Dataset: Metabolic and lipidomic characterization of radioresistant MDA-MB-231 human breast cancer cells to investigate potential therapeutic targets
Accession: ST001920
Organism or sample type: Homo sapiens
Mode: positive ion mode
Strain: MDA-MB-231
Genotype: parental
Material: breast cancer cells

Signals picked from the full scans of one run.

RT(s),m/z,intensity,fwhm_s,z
99,788.4,5.6e4,24,-
100,732.5,7.2e4,3,-
100,819.4,4.5e4,8,-
100,762.5,3.3e4,5,-
100,819.1,5.9e4,6,-
100,786.9,9.5e4,16,-
100,761.8,5.2e4,3,-
100,507.6,4.9e4,5,-
100,788.8,4.1e4,6,-
101,594.9,3.5e4,13,-
101,733.5,3.4e4,4,-
101,801.1,7.2e4,3,-
101,818.6,4.1e4,4,-
101,734.6,3.7e4,7,-
101,1010.5,3.9e4,2,-
101,818.8,5.9e4,4,-
101,800.2,3.8e4,5,-
101,1011.4,1.0e5,6,-
101,804.2,5.2e4,11,-
101,608.9,3.2e4,10,-
102,802.9,8.5e4,8,1
102,788.4,4.6e4,2,-
102,507.6,4.7e4,2,-
102,578.6,3.5e4,5,-
102,746.5,3.5e4,5,-
102,800.7,5.8e4,9,-
102,788.1,5.5e4,5,-
102,758.7,4.8e4,4,1
102,788.5,4.4e4,2,-
102,733.5,3.4e4,3,-
102,761.2,4.7e4,3,-
102,610.7,3.9e4,20,-
103,760.6,1.2e5,11,-
103,1010.8,5.0e4,2,-
103,595.0,3.9e4,5,-
103,1012.6,7.1e4,4,-
103,1013.6,3.9e4,2,-
103,1011.5,9.3e4,2,-
103,732.6,6.4e4,3,-
103,507.6,6.0e4,10,-
103,819.1,5.2e4,5,-
103,784.7,4.1e4,13,-
103,782.5,3.4e4,4,-
104,610.7,3.8e4,7,-
104,1010.4,3.7e4,3,-
104,788.2,4.5e4,0,-
104,720.4,4.2e4,14,1
104,1011.5,9.7e4,4,-
104,733.5,3.3e4,3,-
104,801.0,5.8e4,6,-
104,789.3,3.6e4,6,-
104,734.5,3.7e4,10,1
105,801.6,3.9e4,1,-
105,819.9,3.7e4,17,-
105,506.6,1.2e5,7,-
105,803.2,8.7e4,9,-
105,758.6,4.1e4,11,-
105,787.4,7.7e4,8,-
105,592.9,3.3e4,16,-
105,803.9,4.9e4,1,1
105,611.0,3.5e4,1,-
105,820.2,3.4e4,9,1
106,609.0,3.9e4,7,-
106,1012.1,6.5e4,1,-
106,801.7,5.7e4,10,-
106,787.5,8.0e4,7,-
106,817.1,3.9e4,4,-
106,1010.8,5.8e4,1,-
106,733.5,3.6e4,5,-
107,610.8,3.5e4,2,-
107,761.2,4.7e4,3,-
107,787.8,6.1e4,5,-
107,746.5,3.7e4,4,-
107,506.6,1.1e5,5,-
107,761.5,6.7e4,8,-
107,818.6,5.0e4,3,-
107,506.7,1.0e5,2,-
107,758.5,4.0e4,5,-
107,784.7,3.2e4,8,-
108,1012.4,7.1e4,4,-
108,786.2,5.3e4,1,-
108,761.8,5.0e4,3,-
108,1010.4,3.7e4,5,-
108,746.6,3.5e4,4,-
108,1011.2,9.4e4,6,-
108,1010.8,6.4e4,1,-
108,761.2,4.4e4,2,-
108,1155.4,3.3e4,1,-
108,802.9,8.2e4,10,-
108,801.4,5.7e4,2,-
108,507.7,4.0e4,1,-
108,804.5,3.6e4,2,-
108,611.1,3.4e4,4,-
109,759.8,3.4e4,7,-
109,786.2,5.4e4,1,-
109,732.7,6.0e4,1,-
109,800.8,6.6e4,7,-
109,818.7,4.8e4,1,-
109,563.1,3.3e4,4,-
109,803.4,7.6e4,5,-
109,1012.1,7.1e4,2,-
109,819.7,5.8e4,10,-
109,592.7,3.4e4,8,-
110,786.3,5.5e4,1,-
110,1012.8,5.0e4,2,-
110,788.6,4.5e4,7,-
110,732.5,6.4e4,8,1
110,803.7,5.4e4,4,-
110,802.1,5.2e4,4,-
110,734.6,3.5e4,8,-
110,762.5,3.5e4,8,-
111,786.8,1.0e5,13,-
111,1011.2,1.0e5,7,-
111,818.9,5.8e4,11,-
111,610.9,4.0e4,8,-
111,1011.6,9.2e4,9,-
111,787.2,8.9e4,5,1
111,506.6,1.1e5,3,-
111,611.2,4.3e4,4,-
111,818.5,4.3e4,6,-
111,1013.0,3.8e4,2,-
111,803.0,8.6e4,2,1
112,761.4,6.0e4,4,-
112,594.9,3.6e4,9,-
112,801.8,5.2e4,9,-
112,804.2,4.8e4,4,-
112,804.7,3.7e4,6,-
113,1009.3,3.4e4,10,-
113,760.6,1.1e5,11,-
113,1012.0,6.4e4,3,-
113,1012.4,7.4e4,6,-
113,732.6,6.8e4,6,-
114,819.2,5.4e4,9,-
114,758.8,4.0e4,5,-
114,784.6,3.3e4,7,-
114,782.6,3.2e4,4,-
114,1012.5,7.7e4,2,-
114,803.7,5.3e4,4,-
115,1012.9,5.9e4,1,-
115,819.9,4.2e4,10,-
115,786.6,8.7e4,11,-
115,784.7,3.4e4,6,1
115,746.7,3.5e4,1,1
115,804.2,4.5e4,3,1
115,761.6,5.4e4,6,-
115,507.8,4.3e4,1,-
115,733.6,4.1e4,4,-
116,506.6,1.2e5,5,1
116,1011.3,9.9e4,6,-
116,720.4,4.4e4,8,-
116,782.7,3.9e4,1,-
116,817.4,3.3e4,6,-
116,734.6,3.8e4,5,1
117,820.4,3.7e4,5,1
117,788.5,5.4e4,8,-
117,1011.5,1.1e5,4,-
117,819.4,5.4e4,2,-
118,1012.1,5.7e4,2,-
118,801.1,5.7e4,3,-
119,800.2,3.9e4,2,-
